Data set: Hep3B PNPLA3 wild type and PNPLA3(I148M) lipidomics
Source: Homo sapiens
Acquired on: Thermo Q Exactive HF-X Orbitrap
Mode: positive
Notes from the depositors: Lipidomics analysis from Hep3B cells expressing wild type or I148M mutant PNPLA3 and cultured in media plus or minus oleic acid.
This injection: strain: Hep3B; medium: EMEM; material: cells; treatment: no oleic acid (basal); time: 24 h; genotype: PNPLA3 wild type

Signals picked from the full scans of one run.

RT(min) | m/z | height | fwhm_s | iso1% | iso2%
19.50 | 978.7592 | 5.5e5 | 5 | - | -
19.50 | 883.8110 | 5.3e5 | 6 | - | -
19.52 | 968.9181 | 1.9e6 | 5 | 88 | -
19.53 | 951.8836 | 2.0e6 | 5 | 48 | 26
19.53 | 969.8364 | 1.4e6 | 15 | - | -
19.53 | 1451.9889 | 1.3e6 | 10 | - | -
19.53 | 1378.9841 | 8.5e5 | 11 | - | -
19.53 | 383.3306 | 7.4e5 | 10 | - | -
19.53 | 864.7620 | 6.3e5 | 7 | - | -
19.53 | 867.7844 | 5.3e5 | 5 | - | -
19.55 | 1430.0091 | 3.5e6 | 10 | 79 | 45
19.55 | 952.7965 | 2.1e6 | 7 | 90 | 32
19.55 | 838.7486 | 1.6e6 | 4 | 51 | -
19.55 | 1425.9731 | 9.6e5 | 9 | 101 | -
19.55 | 892.7959 | 8.0e5 | 7 | - | -
19.55 | 625.5187 | 7.6e5 | 6 | - | -
19.55 | 977.7549 | 7.6e5 | 11 | - | -
19.56 | 891.6840 | 3.9e6 | 6 | 77 | 26
19.56 | 917.6992 | 3.1e6 | 7 | 69 | -
19.56 | 1403.9958 | 2.1e6 | 12 | - | -
19.56 | 951.8040 | 1.3e6 | 10 | - | -
19.56 | 1250.1373 | 1.2e6 | 6 | 91 | -
19.56 | 1268.1640 | 1.2e6 | 7 | - | -
19.56 | 452.3944 | 1.0e6 | 23 | - | -
19.56 | 1406.0004 | 9.7e5 | 9 | - | -
19.56 | 961.8013 | 7.7e5 | 8 | - | -
19.56 | 995.8508 | 5.9e5 | 11 | - | -
19.56 | 904.6788 | 5.3e5 | 5 | - | -
19.58 | 926.7811 | 4.2e6 | 6 | 54 | -
19.58 | 900.7731 | 2.6e6 | 6 | 44 | -
19.58 | 865.6692 | 2.4e6 | 5 | 60 | -
19.58 | 912.8008 | 1.4e6 | 5 | 64 | -
19.58 | 970.8391 | 1.2e6 | 14 | - | -
19.58 | 1478.0042 | 1.1e6 | 6 | - | -
19.58 | 938.8175 | 9.5e5 | 4 | - | -
19.58 | 863.2892 | 6.2e5 | 4 | - | -
19.59 | 1456.0242 | 2.8e6 | 11 | 77 | 41
19.59 | 927.7381 | 2.0e6 | 11 | 48 | -
19.59 | 886.7781 | 2.0e6 | 9 | - | -
19.59 | 1452.9942 | 1.4e6 | 11 | - | -
